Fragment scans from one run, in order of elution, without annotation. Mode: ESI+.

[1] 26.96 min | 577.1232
mass,Int.
221.1110,675
265.2683,310
281.0505,368
355.1176,1000
415.0713,414
479.4884,187
489.1883,199
531.7418,230
558.6721,266
559.4525,758

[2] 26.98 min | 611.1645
mass,Int.
149.0440,218
221.0828,286
222.0834,136
281.0498,132
285.0079,292
286.0075,201
299.0602,156
300.0616,106
355.0684,689
356.0689,1000

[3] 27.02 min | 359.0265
mass,Int.
133.8665,63
134.9767,62
170.1878,69
179.8436,61
270.9906,82
287.0051,793
288.0067,333
289.0029,1000
314.1678,55
322.8223,67

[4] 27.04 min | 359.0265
mass,Int.
247.1930,143
268.9805,199
270.9995,231
296.2629,142
299.2484,108
314.2639,375
317.8565,100
340.2504,173
341.2287,1000
342.2434,210

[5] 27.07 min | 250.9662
mass,Int.
109.0569,78
117.1344,146
123.1544,138
175.1241,235
177.1832,82
191.1668,111
193.2389,110
209.2082,84
223.2610,86
233.1267,1000

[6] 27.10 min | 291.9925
mass,Int.
137.0479,236
164.8687,164
218.1189,235
232.1385,309
247.1814,551
257.1584,240
263.9943,194
273.3277,668
274.2318,780
275.1091,1000

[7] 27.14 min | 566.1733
mass,Int.
223.0938,194
281.0462,323
297.1172,173
298.9955,267
461.1145,154
503.2438,142
521.0668,1000
547.6876,150
548.4177,248
549.5495,129

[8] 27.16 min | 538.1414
mass,Int.
280.9740,92
283.0464,114
419.8087,38
475.4556,42
477.7934,32
478.8380,67
493.4176,75
505.1302,362
519.4498,45
521.0252,1000

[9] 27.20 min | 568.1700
mass,Int.
299.1860,191
463.3253,326
481.2963,287
505.5201,629
510.4068,253
522.9337,1000
523.5664,902
549.6237,197
550.4816,721
551.5450,251

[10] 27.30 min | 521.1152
mass,Int.
222.9551,377
281.0631,741
297.0910,362
299.0271,192
461.4065,300
475.3853,499
476.3499,309
502.5658,535
503.3595,1000
504.2626,217

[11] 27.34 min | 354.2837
mass,Int.
103.0346,1000
175.0450,715
266.9786,87
309.2143,56
336.3731,109
337.2189,346

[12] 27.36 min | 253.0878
mass,Int.
141.1000,63
151.0795,74
169.1185,103
193.0331,114
194.9944,434
197.1714,91
207.2555,151
210.9570,627
217.1380,214
235.1539,1000

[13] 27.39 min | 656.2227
mass,Int.
206.9138,70
222.9559,241
297.0685,53
355.0308,394
371.0242,1000
389.0265,34
429.0720,38
445.0603,400
577.1307,24
593.1021,200

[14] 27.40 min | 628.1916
mass,Int.
223.0004,342
341.3574,315
355.1875,289
371.0850,1000
445.1220,275
547.5892,194
565.3903,174
593.1212,304
609.4695,160
610.5981,299

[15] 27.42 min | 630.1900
mass,Int.
223.0801,565
371.2108,717
372.1494,496
373.0257,1000
549.4738,450
585.3460,628
595.1002,849
611.5644,755
612.4245,947
613.3028,508

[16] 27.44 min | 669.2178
mass,Int.
484.4268,470
571.5298,1000
588.5099,549
605.5225,349
606.4812,549
609.3118,351
611.2850,293
613.3125,672
650.4703,375
651.5236,833

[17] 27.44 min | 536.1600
mass,Int.
149.0441,489
167.0546,116
221.0831,116
223.0623,101
281.0497,735
299.0603,1000
341.0160,86
344.9745,159
359.0268,145
415.0346,597

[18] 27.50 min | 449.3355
mass,Int.
291.1664,139
386.3295,192
389.3609,173
391.3784,138
393.2805,115
403.7108,273
404.3488,216
431.3795,1000
432.2820,150
433.1342,294

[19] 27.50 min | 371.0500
mass,Int.
116.9676,158
159.0141,26
192.8965,24
195.0350,1000
268.9487,80
310.9955,98
329.0061,108
353.0421,45
355.0684,24
371.0529,58

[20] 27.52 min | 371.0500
mass,Int.
128.9873,62
146.9638,54
194.9930,154
241.0995,81
259.0917,212
294.9371,97
310.9586,101
328.9888,665
353.1725,190
355.0647,1000

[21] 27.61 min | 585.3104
mass,Int.
195.0221,860
373.1716,233
374.2049,171
504.5793,230
522.4727,444
525.5470,264
527.4396,139
540.5419,408
549.6423,170
567.3892,1000

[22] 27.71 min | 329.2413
mass,Int.
174.8950,103
176.9684,55
250.9460,500
252.9596,1000
255.0874,47
268.2139,80
284.2234,41
293.1632,36
311.1276,197
312.1913,47

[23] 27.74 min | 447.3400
mass,Int.
141.0487,823
149.0644,95
289.1350,1000
307.1958,468
335.2324,74
387.3704,101
402.2278,222
429.3018,492
430.2101,176
431.1431,922

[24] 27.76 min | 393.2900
mass,Int.
113.1000,297
114.0883,210
148.9705,829
149.9795,770
150.9885,456
168.0122,187
263.1169,226
280.1680,719
281.1614,1000
375.3799,248

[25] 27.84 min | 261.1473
mass,Int.
149.0668,60
163.1967,92
201.0733,76
202.9795,80
205.1670,85
215.2303,122
219.0872,98
225.0976,123
243.1541,1000
244.1969,97

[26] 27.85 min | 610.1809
mass,Int.
149.0442,424
221.0834,519
239.0936,260
266.9975,150
281.0498,293
285.0083,1000
299.0606,413
344.9752,152
355.0681,929
400.9832,226

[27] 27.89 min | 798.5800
mass,Int.
184.1137,132
525.4334,124
613.5466,274
657.6084,231
735.7606,87
738.6217,117
739.6016,176
762.6204,175
780.5798,1000
781.6670,134

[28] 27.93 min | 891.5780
mass,Int.
219.1060,243
505.2854,261
706.7538,560
742.3851,150
770.5566,360
804.5266,170
805.3982,160
845.5786,188
861.6584,658
873.6759,1000

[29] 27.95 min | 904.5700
mass,Int.
627.2548,290
719.5862,218
817.5637,434
843.8519,177
844.6655,214
845.6227,204
846.5907,177
868.6890,197
886.7037,970
887.6947,1000

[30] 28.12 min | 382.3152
mass,Int.
103.0644,1000
175.0717,408
311.3813,46
322.2914,47
323.3063,188
337.2176,319
341.2421,39
346.3198,105
364.3404,488
365.3273,131

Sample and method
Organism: Mus musculus
Mass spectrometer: LTQ Orbitrap Velos
Study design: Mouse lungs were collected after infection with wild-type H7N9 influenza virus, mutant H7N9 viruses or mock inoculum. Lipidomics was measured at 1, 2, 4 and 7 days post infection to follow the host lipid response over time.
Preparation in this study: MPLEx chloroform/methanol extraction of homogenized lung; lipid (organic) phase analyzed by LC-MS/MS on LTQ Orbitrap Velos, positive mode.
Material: lung
Time: 1 days
Method: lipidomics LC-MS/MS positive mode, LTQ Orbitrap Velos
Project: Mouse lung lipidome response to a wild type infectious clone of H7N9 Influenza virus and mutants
